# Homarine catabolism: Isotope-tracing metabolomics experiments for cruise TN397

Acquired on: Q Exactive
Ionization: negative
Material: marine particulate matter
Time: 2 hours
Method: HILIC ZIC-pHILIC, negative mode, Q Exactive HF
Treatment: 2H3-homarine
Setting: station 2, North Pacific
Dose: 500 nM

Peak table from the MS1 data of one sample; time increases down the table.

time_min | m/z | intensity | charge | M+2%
10.65 | 110.9250 | 3.5e5 | - | -
10.65 | 160.0608 | 2.5e5 | - | -
10.65 | 145.0689 | 1.4e5 | - | -
10.65 | 677.0009 | 6.3e4 | - | -
10.65 | 142.0501 | 6.2e4 | - | -
10.67 | 407.9894 | 1.4e5 | - | -
10.67 | 119.0895 | 7.2e4 | - | -
10.67 | 302.9811 | 6.5e4 | - | -
10.67 | 519.9872 | 6.3e4 | - | -
10.67 | 543.4935 | 5.8e4 | - | -
10.67 | 678.9974 | 5.1e4 | - | -
10.67 | 837.0083 | 4.8e4 | - | -
10.68 | 92.9269 | 5.2e5 | - | -
10.68 | 838.0068 | 1.1e5 | 1 | -
10.68 | 461.9914 | 1.1e5 | - | -
10.68 | 408.9878 | 8.7e4 | - | -
10.68 | 253.0931 | 6.5e4 | - | -
10.70 | 277.0932 | 1.6e5 | - | -
10.70 | 127.9424 | 1.1e5 | - | -
10.70 | 625.9941 | 5.5e4 | - | -
10.70 | 465.9854 | 5.4e4 | - | -
10.70 | 276.4798 | 4.7e4 | - | -
10.70 | 692.6711 | 4.7e4 | - | -
10.70 | 730.0035 | 4.7e4 | - | -
10.71 | 108.9187 | 2.5e5 | - | -
10.71 | 329.4831 | 2.2e5 | - | -
10.71 | 146.8659 | 1.4e5 | - | -
10.71 | 203.0559 | 7.9e4 | - | -
10.71 | 110.9158 | 7.6e4 | - | -
10.73 | 106.9217 | 2.2e5 | - | -
10.73 | 246.9824 | 2.0e5 | - | -
10.73 | 515.9929 | 1.5e5 | - | -
10.73 | 331.4801 | 1.1e5 | - | -
10.73 | 595.4980 | 7.7e4 | - | -
10.73 | 568.9963 | 5.7e4 | - | -
10.73 | 332.4788 | 5.2e4 | - | -
10.73 | 487.4948 | 5.2e4 | - | -
10.73 | 594.4998 | 5.2e4 | - | -
10.73 | 500.3229 | 4.4e4 | - | -
10.74 | 462.9900 | 3.0e5 | 1 | 68
10.74 | 250.9765 | 2.2e5 | - | -
10.74 | 409.9865 | 2.1e5 | - | -
10.74 | 355.9847 | 1.7e5 | - | -
10.74 | 305.9771 | 1.3e5 | - | -
10.74 | 411.9835 | 1.2e5 | - | -
10.74 | 345.1307 | 1.2e5 | - | -
10.74 | 357.9819 | 1.1e5 | - | -
10.74 | 596.4967 | 9.7e4 | - | -
10.74 | 516.9917 | 8.3e4 | - | -
10.74 | 621.9999 | 8.0e4 | - | -
10.74 | 491.4887 | 7.7e4 | - | -
10.74 | 252.9736 | 7.6e4 | - | -
10.74 | 353.9878 | 7.5e4 | - | -
10.74 | 544.4922 | 6.9e4 | - | -
10.74 | 352.9894 | 6.3e4 | - | -
10.74 | 542.4948 | 5.7e4 | - | -
10.74 | 434.4912 | 5.7e4 | - | -
10.74 | 146.9662 | 5.5e4 | - | -
10.74 | 695.3342 | 5.4e4 | - | -
10.74 | 498.9912 | 4.9e4 | - | -
10.76 | 197.9728 | 5.4e5 | - | -
10.76 | 144.9691 | 4.2e5 | - | -
10.76 | 125.9454 | 3.3e5 | - | -
10.76 | 303.9799 | 3.0e5 | - | -
10.76 | 127.9424 | 1.2e5 | - | -
10.76 | 490.4899 | 1.0e5 | - | -
10.76 | 358.9804 | 9.8e4 | - | -
10.76 | 436.4881 | 9.7e4 | - | -
10.76 | 437.4869 | 8.4e4 | - | -
10.76 | 435.4898 | 8.2e4 | - | -
10.76 | 624.9951 | 7.7e4 | - | -
10.76 | 438.4852 | 7.1e4 | 1 | -
10.76 | 492.4873 | 6.5e4 | - | -
10.76 | 513.9960 | 6.5e4 | - | -
10.76 | 598.4938 | 6.4e4 | - | -
10.76 | 694.0029 | 6.4e4 | - | -
10.76 | 837.3410 | 5.6e4 | - | -
10.76 | 541.4960 | 4.9e4 | - | -
10.76 | 250.0489 | 4.7e4 | - | -
10.76 | 406.9914 | 4.6e4 | - | -
10.78 | 123.9483 | 3.5e5 | - | -
10.78 | 354.9862 | 2.1e5 | - | -
10.78 | 460.9929 | 1.8e5 | - | -
10.78 | 299.9858 | 1.5e5 | - | -
10.78 | 489.4918 | 1.1e5 | - | -
10.78 | 623.9967 | 1.1e5 | - | -
10.78 | 383.4847 | 1.1e5 | - | -
10.78 | 381.4875 | 9.9e4 | - | -
10.78 | 622.9981 | 9.9e4 | - | -
10.78 | 305.0881 | 8.9e4 | - | -
10.78 | 488.4931 | 8.2e4 | - | -
10.78 | 570.9934 | 6.9e4 | - | -
10.78 | 840.0040 | 6.9e4 | - | -
10.78 | 836.0098 | 6.8e4 | - | -
10.78 | 836.6755 | 6.5e4 | - | -
10.78 | 694.6681 | 5.7e4 | - | -
10.78 | 732.0015 | 5.5e4 | - | -
10.78 | 499.6572 | 5.2e4 | - | -
10.78 | 385.4820 | 4.8e4 | - | -
10.78 | 783.0076 | 4.4e4 | - | -
